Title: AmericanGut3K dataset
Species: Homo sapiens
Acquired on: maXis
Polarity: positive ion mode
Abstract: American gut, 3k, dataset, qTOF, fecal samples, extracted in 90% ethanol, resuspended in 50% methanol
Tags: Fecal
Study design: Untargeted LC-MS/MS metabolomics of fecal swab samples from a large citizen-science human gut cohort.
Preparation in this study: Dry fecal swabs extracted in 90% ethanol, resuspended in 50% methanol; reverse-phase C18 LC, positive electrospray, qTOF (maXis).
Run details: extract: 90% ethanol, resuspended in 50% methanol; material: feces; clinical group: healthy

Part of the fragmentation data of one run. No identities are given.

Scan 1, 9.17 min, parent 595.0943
m/z       height
81.0299   174
87.0451   149
108.0898  61
109.0669  63
115.0742  76
117.0905  999
118.0921  88
133.0878  61
175.1326  472
186.1234  352
196.1595  85
204.1529  101
205.2032  78
215.1462  120
233.1751  336
244.1660  179
291.2165  186
309.3250  68
310.3067  130
311.2893  71
311.3127  103
355.0932  69
371.2404  139
389.2462  96
487.3202  107
505.3346  79
562.5515  71
564.3876  101

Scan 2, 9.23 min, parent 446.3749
m/z       height
81.0686   151
85.1040   108
95.0880   135
125.0588  135
138.0701  129
139.0727  292
149.0250  255
163.1453  151
164.0816  172
165.0898  360
176.0796  138
181.0898  221
183.1755  114
188.0813  172
203.1048  132
204.1141  197
205.1187  234
215.1492  132
217.1187  212
221.2303  126
307.2997  117
359.0311  105
399.2285  191
427.3531  203
428.3657  999
429.3641  151
444.3366  172
446.3752  621

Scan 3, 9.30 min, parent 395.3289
m/z       height
81.0938   48
88.0473   59
107.0687  45
120.0870  52
147.0809  79
157.1071  91
159.1151  52
163.1447  68
176.1141  63
185.1255  45
189.1325  59
200.0157  77
227.2034  36
241.1916  48
244.1704  45
251.1815  61
284.2980  52
305.1433  39
312.3208  50
352.3971  50
353.2155  48
377.3522  54
393.1721  111
393.2107  131
395.3317  999

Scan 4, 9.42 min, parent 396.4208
m/z       height
109.0958  21
117.0886  20
121.1039  15
123.1136  30
144.1358  52
145.1007  17
146.1024  20
172.1680  22
177.1285  20
200.2054  17
207.2089  20
215.1797  17
227.1867  16
249.1668  22
252.0757  16
271.1190  16
284.2747  16
284.2982  14
313.2801  32
349.1921  16
357.1921  18
362.3184  17
379.3095  39
394.2040  35
394.3053  16
394.3383  16
394.4038  25
396.4216  999

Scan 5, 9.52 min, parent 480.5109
m/z       height
83.0857   34
85.0681   39
87.0371   30
89.0525   48
98.9855   135
107.0829  48
113.1346  39
132.1009  33
137.0618  40
157.1121  30
159.1581  33
188.1350  54
228.1963  28
228.2273  70
239.1487  33
240.2610  39
256.2599  99
283.1742  42
284.2664  33
381.3275  34
398.2390  33
427.2661  43
437.3819  28
444.3646  51
461.3905  31
477.4785  30
478.1873  33
480.5159  999

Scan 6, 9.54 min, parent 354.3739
m/z       height
87.0453   81
102.0936  89
110.1034  58
111.1208  78
116.0763  75
128.0478  72
177.1596  75
219.2008  46
233.1050  66
284.2907  95
298.3128  60
337.2140  58
339.3561  55
352.1138  83
354.3768  999

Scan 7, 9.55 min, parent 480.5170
m/z       height
81.0656   28
86.0966   45
88.0695   34
91.0644   37
98.9826   115
116.1023  27
126.1345  32
144.1331  30
151.0714  32
161.0616  28
184.1195  26
190.1346  34
191.1772  33
203.1246  27
207.1465  28
228.2273  45
238.1571  47
247.2332  24
256.2650  45
326.3403  32
364.4084  33
410.1572  35
437.3494  26
439.3326  30
463.3465  23
472.4440  29
478.3423  24
480.5114  999

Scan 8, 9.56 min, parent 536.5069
m/z       height
103.0369  50
113.0994  50
119.0821  53
122.0916  48
137.0624  64
177.1652  64
196.9156  83
205.2004  57
208.2048  59
233.1814  79
250.2588  48
251.2539  104
260.2322  53
262.2520  999
263.2578  273
264.2524  47
280.2616  191
282.2763  471
283.2580  47
284.2849  67
308.2196  48
364.1788  52
489.4870  57
518.4946  561
519.4971  418
533.3887  55
534.4369  55
536.5048  48

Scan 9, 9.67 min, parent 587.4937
m/z       height
97.0624   77
133.0991  99
149.1325  101
152.1578  83
189.0928  83
199.1670  117
208.1688  88
227.1999  954
228.1927  120
229.1947  146
241.0871  109
255.2310  999
256.2300  216
265.2680  96
283.2616  258
284.2634  83
309.2725  104
395.3869  170
431.2858  83
523.4439  141
524.4636  112
569.5020  99
584.5599  83
585.2892  104
585.3966  88
585.4844  112
585.5496  107
587.4962  352

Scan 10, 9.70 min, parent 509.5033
m/z       height
119.0795  38
131.8791  46
133.0838  74
149.1261  60
226.2145  183
239.2364  31
244.2231  37
253.2604  292
254.2471  517
255.2491  127
256.2744  35
270.3219  44
271.2555  75
271.2787  176
274.2815  35
281.2920  221
282.2805  688
283.2876  102
299.3044  151
302.2222  33
309.2812  57
309.3353  44
310.3118  101
321.3172  31
465.3807  48
491.4857  50
507.5211  49
509.5075  999

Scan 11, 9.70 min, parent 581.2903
m/z       height
97.0870   72
123.1166  85
137.1381  98
156.1062  70
189.1490  77
191.1800  67
255.2484  142
262.2568  327
268.9922  82
271.2638  77
280.2589  77
287.1516  80
296.3331  70
298.3153  70
323.3052  77
344.2555  70
359.3677  88
423.1005  70
429.3627  100
452.3585  999
453.3627  196
454.3667  75
560.4713  106
562.5170  250
578.3505  126
578.5116  118
578.9110  72
579.2974  103

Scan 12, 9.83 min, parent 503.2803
m/z       height
119.0826  73
179.0841  121
233.1393  73
277.0550  55
279.0353  73
335.2581  103
411.2661  88
457.2874  73
458.2759  94
500.3611  67
500.4861  85
500.5198  67
500.5997  64
501.3442  219
501.3979  76
503.2832  999

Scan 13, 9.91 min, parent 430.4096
m/z       height
80.9908   44
121.0986  32
145.1015  52
147.1129  25
148.1222  42
151.0789  49
159.1122  42
161.1336  71
165.0871  28
175.1517  34
190.1375  37
192.2057  47
207.0989  27
247.2408  49
274.1393  37
276.2347  31
383.3335  31
397.3816  61
400.9447  35
427.3057  54
428.3083  38
428.3997  95
430.4037  999

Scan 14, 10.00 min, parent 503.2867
m/z       height
119.9614  66
155.0192  33
197.1104  41
205.1434  86
273.2521  49
311.2986  84
349.2497  47
351.3700  62
457.2763  123
489.1818  60
490.3358  72
500.4289  68
500.4768  82
501.3257  53
501.3781  105
503.2813  999

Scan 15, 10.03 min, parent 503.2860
m/z       height
127.9890  56
147.1164  69
151.0748  63
157.0991  39
175.1456  65
216.0975  58
233.0348  45
358.1317  52
367.2851  48
429.3227  61
442.2841  52
457.2751  149
458.2611  91
483.4221  43
500.3881  138
501.3381  63
501.3695  97
501.4352  39
503.2812  999

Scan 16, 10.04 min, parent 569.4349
m/z       height
107.0807  73
123.1171  66
124.1234  87
125.1306  66
161.1089  80
161.1363  80
163.1518  71
171.1066  90
201.1621  76
207.1361  158
225.1696  76
227.1732  78
264.2725  68
267.2085  68
283.2659  66
310.3072  168
311.3056  92
321.1875  76
330.2751  78
407.3330  73
475.2548  66
511.3776  73
511.4688  137
548.5388  168
551.4289  94
566.5755  128
567.4186  191
569.4352  999

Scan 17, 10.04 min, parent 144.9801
m/z       height
121.9644  999
122.9659  26
123.9638  29
131.9616  154
144.9802  300

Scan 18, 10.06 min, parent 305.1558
m/z       height
80.0486   175
81.0541   101
287.1516  64
305.1536  999

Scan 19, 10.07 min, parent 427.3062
m/z       height
95.0835   66
97.0290   66
149.1282  58
156.1354  66
159.1090  50
165.0932  168
183.1214  60
227.1918  40
239.1458  52
306.1362  46
313.2518  68
340.1214  56
379.1875  44
380.3055  42
383.2761  40
424.3877  48
424.4341  42
425.2120  58
425.2838  86
425.3598  38
425.4794  48
427.3033  999

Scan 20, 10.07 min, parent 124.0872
m/z       height
80.0500   42
83.0614   34
116.9697  37
124.0858  999

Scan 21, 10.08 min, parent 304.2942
m/z       height
80.0483   114
285.3000  28
302.3100  52
304.2979  999

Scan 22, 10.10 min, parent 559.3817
m/z       height
85.0626   59
88.0504   71
123.0767  82
124.0848  139
136.0881  59
159.1199  65
163.0487  57
218.0403  57
262.2485  57
311.2128  68
311.2722  48
327.2389  79
400.3525  59
404.3446  62
415.2279  82
427.2803  54
478.4186  76
516.3270  57
555.9349  48
556.3668  238
556.4173  113
556.5438  45
557.3616  48
557.4357  82
557.4810  159
557.5194  96
559.3808  999

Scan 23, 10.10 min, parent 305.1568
m/z       height
80.0487   297
85.0995   106
113.0604  67
212.2371  78
243.1634  74
303.1430  131
305.1590  999

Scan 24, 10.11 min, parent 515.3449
m/z       height
89.0604   446
105.0359  535
135.1201  606
165.0916  410
177.1118  446
198.2536  999
199.0918  410
226.0425  393
256.2573  357
267.1754  749
278.2990  464
285.1476  393
348.8702  357
375.3681  446
381.8010  339
400.3126  606
439.2725  393
446.3817  446
457.3500  357
459.3054  696
469.3206  660
469.4431  446
477.3427  357
503.3160  393
510.5238  500
512.4513  500
512.5164  767
513.3414  928

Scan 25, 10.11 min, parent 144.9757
m/z       height
103.9598  30
117.9725  23
121.9660  999
122.9662  54
123.9646  46
123.9840  23
131.9604  109

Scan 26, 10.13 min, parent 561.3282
m/z       height
98.9840   73
127.0820  62
165.1567  76
171.0505  53
172.1163  57
263.2646  60
264.2731  46
265.2722  67
278.1102  57
289.2376  73
295.2470  51
299.3080  76
310.2993  48
392.9288  67
447.2220  87
473.2756  51
481.3310  80
487.3264  62
501.4352  73
515.3084  64
546.5300  90
547.5295  73
558.3860  53
559.2391  64
559.2969  71
559.3832  884
559.5202  57
561.3298  999

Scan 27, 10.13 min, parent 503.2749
m/z       height
119.0862  459
133.0847  704
160.0690  311
178.9089  295
186.0861  803
197.1283  475
244.1672  360
259.1616  393
396.2105  344
399.2245  409
409.4323  393
412.2695  606
445.4815  540
457.1986  442
457.2388  966
457.2753  835
458.2574  311
458.9949  409
482.3529  459
495.7007  508
500.5434  360
501.3420  999
501.3695  786
501.4103  262
501.5263  328

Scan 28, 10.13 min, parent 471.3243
m/z       height
93.0696   63
98.9834   54
117.0913  68
182.1553  60
283.2608  46
293.1296  63
311.3105  103
334.3535  60
359.1499  73
396.3659  101
405.9571  52
415.4146  57
425.2820  44
425.3146  73
456.7084  87
467.3655  76
468.3799  46
468.4361  152
468.4982  103
469.3994  57
469.4301  95
471.3294  999

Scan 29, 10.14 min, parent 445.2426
m/z       height
111.0423  66
175.0936  74
180.1037  53
203.1011  51
225.0410  44
233.1470  42
263.1749  51
307.1048  38
369.2276  46
389.3153  59
392.7518  30
400.2472  36
417.3584  30
440.8604  40
443.0120  46
443.2615  40
443.3091  205
443.3288  232
445.2395  999

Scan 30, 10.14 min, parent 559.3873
m/z       height
83.0929   610
87.0448   999
111.1151  500
122.1047  444
124.0353  388
124.0863  666
140.0485  481
173.1310  518
178.1650  388
204.1310  629
247.0589  426
261.1667  536
278.2807  869
288.2661  629
319.2081  351
321.2844  703
342.1886  444
346.3321  444
349.2437  351
401.2134  407
498.2157  407
500.9654  518
515.3113  629
541.4224  629
556.4141  426
556.4764  426
557.3790  573
557.4447  351

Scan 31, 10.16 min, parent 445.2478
m/z       height
129.0918  220
149.0250  213
161.0820  107
163.1103  147
188.0452  140
213.1324  140
341.1958  320
368.0644  247
389.2230  166
399.1674  140
399.2328  520
401.2299  147
409.3380  373
427.3269  140
442.3981  200
443.2478  127
443.2974  999

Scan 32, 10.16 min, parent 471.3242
m/z       height
165.0983  999
310.3508  925
312.2898  666
354.1632  740
399.2556  999
415.4126  629
430.4230  888
433.1087  851
468.2552  592
468.3086  740
468.4211  777

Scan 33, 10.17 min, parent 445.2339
m/z       height
149.1013  38
175.1308  45
207.0313  50
229.0098  47
261.1866  38
273.1231  57
307.3091  61
341.1936  38
355.1354  54
360.0196  52
399.1767  52
399.2353  97
443.2938  234
443.3331  286
445.2402  999

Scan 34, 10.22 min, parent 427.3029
m/z       height
90.0641   70
123.0722  67
140.0788  62
151.0684  137
177.0895  76
179.1022  53
201.1338  53
215.0629  50
325.2425  70
347.1804  76
356.1469  48
380.3015  84
424.3612  59
425.2822  84
425.3912  59
427.3009  999

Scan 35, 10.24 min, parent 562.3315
m/z       height
125.0841  176
152.9982  86
241.1002  90
245.2252  98
258.1100  110
262.2527  86
279.2309  90
281.2984  291
299.1985  94
310.3099  221
359.3689  94
397.3424  106
437.3250  98
457.2835  229
469.3157  94
478.8866  90
515.3228  364
515.4368  119
546.5020  143
548.5458  160
559.3235  86
559.3784  999
559.5162  180
559.7956  115
560.3026  86
560.4006  528
560.5236  123
562.3235  508

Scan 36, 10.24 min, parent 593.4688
m/z       height
95.0849   156
117.0757  125
121.0869  111
229.2079  104
271.2398  73
289.1876  55
294.2314  69
295.1663  83
299.3607  76
310.3076  177
347.1611  90
372.3181  62
386.3678  73
475.2781  55
543.4714  69
553.4407  59
575.5316  66
575.5541  97
577.3939  76
585.5541  59
589.5037  83
590.3277  114
590.5212  253
591.3728  305
593.4770  999

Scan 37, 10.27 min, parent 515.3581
m/z       height
98.9839   52
109.1012  54
206.1977  60
209.0453  36
242.2832  56
375.1601  32
429.1912  88
466.2138  34
472.2299  76
473.3729  56
512.4819  36
513.3106  66
513.4615  44
513.5003  76
515.3572  999

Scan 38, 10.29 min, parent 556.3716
m/z       height
101.0947  612
125.0671  550
177.1076  449
189.1453  428
203.1250  489
204.0867  571
261.1697  387
262.1659  408
280.2971  367
311.2897  347
319.2056  428
355.2490  571
355.3004  387
509.4176  367
535.5315  449
553.2725  428
553.2983  469
553.3324  387
553.4819  877
553.5793  999
554.3375  673
554.4265  877

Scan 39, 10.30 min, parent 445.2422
m/z       height
149.0274  75
249.1498  57
341.1950  150
399.2367  90
400.2353  102
404.0295  66
443.2955  299
443.3453  293
445.2386  999

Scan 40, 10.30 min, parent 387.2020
m/z       height
137.1273  53
217.1904  138
221.0492  67
283.1602  87
341.1936  196
355.1901  56
385.1874  56
385.2493  222
385.3045  62
387.1967  999

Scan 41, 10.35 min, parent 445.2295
m/z       height
95.0810   83
136.0763  83
232.0607  135
249.1857  93
253.0946  129
280.0519  197
297.1541  98
325.1485  129
352.6677  119
353.1790  109
353.6700  166
381.7067  103
390.2137  238
390.7148  243
399.2375  212
400.1781  129
400.2215  129
400.2722  171
402.1967  166
428.3625  103
429.2208  129
443.0490  124
443.2940  999
443.3322  533

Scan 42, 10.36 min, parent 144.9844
m/z       height
90.9343   32
103.9562  23
121.9648  999
122.9635  37
131.9593  141
144.9809  383

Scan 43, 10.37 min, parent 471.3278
m/z       height
115.9616  60
133.9706  52
152.1398  100
427.2635  92
456.0708  60
468.3984  57
469.3147  77
471.3308  999

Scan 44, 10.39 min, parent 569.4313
m/z       height
114.0880  88
117.0924  95
121.0664  75
125.0938  88
132.0915  91
158.0957  88
163.1502  82
170.1119  98
177.1607  85
188.1458  78
207.1323  91
209.1487  101
241.1907  111
264.2704  104
275.2083  78
284.3024  104
285.2977  82
310.3035  160
311.2952  88
321.2295  82
477.2818  121
548.5886  85
551.2194  95
551.3769  85
551.8538  121
567.2373  98
567.5095  82
569.4359  999

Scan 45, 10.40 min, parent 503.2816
m/z       height
144.0988  54
161.1326  109
367.2176  49
399.2286  73
437.2016  75
445.0161  52
457.2827  145
458.2783  47
473.0482  44
501.3363  202
501.3864  83
501.4492  49
501.5051  67
503.2818  999

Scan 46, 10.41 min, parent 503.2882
m/z       height
111.0768  59
115.9622  55
125.1293  53
279.0878  43
286.1860  62
292.2985  49
308.3241  41
334.8013  35
341.3132  37
359.3169  66
409.3490  59
457.2797  100
458.1888  31
458.2783  39
473.4264  39
480.0012  57
488.2622  37
500.3669  53
500.4735  45
501.3304  162
501.3872  80
503.2862  999

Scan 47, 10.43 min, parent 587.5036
m/z       height
119.0904  105
121.1026  84
137.1384  99
147.1106  87
175.1530  121
179.1740  87
191.1409  102
201.1573  108
231.2079  87
289.2418  87
305.2506  173
318.1863  111
321.2099  99
326.3127  102
335.2557  96
339.2714  93
363.3203  111
376.3223  127
417.3699  105
420.4004  87
523.4584  105
567.4651  102
568.5056  118
571.4933  87
577.4346  93
585.3284  105
585.4879  111
587.5022  999

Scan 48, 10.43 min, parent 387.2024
m/z       height
126.0250  81
298.2890  56
341.1924  175
341.9101  66
361.2577  86
385.1085  43
385.2563  536
387.2002  999

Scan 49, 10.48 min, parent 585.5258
m/z       height
95.0795   158
117.0681  163
135.1223  196
147.1169  244
153.1255  139
201.1634  229
215.1794  139
217.1973  167
221.2286  172
225.1655  148
229.2010  167
235.1668  215
282.2774  440
283.2787  268
291.2361  139
305.2440  306
306.2838  148
357.2734  277
358.2894  191
400.2667  186
405.3283  153
537.5327  397
538.5387  253
539.5317  172
567.5207  999
568.5153  626
569.4938  526
571.5234  158

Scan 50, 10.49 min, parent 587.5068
m/z       height
81.0684   85
107.0867  175
119.0879  90
121.1011  85
125.0933  85
131.0833  138
161.1308  96
243.2132  87
257.2277  99
264.2069  96
289.2534  107
301.1452  113
305.2510  113
315.2281  93
317.2427  110
339.2738  116
340.2700  99
389.3473  169
460.3760  87
543.4781  87
567.5125  361
568.5142  119
570.4960  135
571.5051  152
572.4842  104
584.5590  130
585.4913  147
587.5090  999

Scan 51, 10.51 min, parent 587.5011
m/z       height
119.0834  200
123.1175  67
151.1274  59
175.1043  80
175.1469  95
217.1533  63
219.2141  57
224.2121  63
229.1938  61
247.2412  80
254.1989  72
263.1955  84
287.2379  57
300.2461  63
314.2473  63
327.2572  65
334.6681  74
360.2968  76
377.3380  74
405.2915  59
445.3728  61
471.4258  59
544.7180  59
569.4975  190
570.4958  141
571.5214  61
585.4836  82
587.5005  999
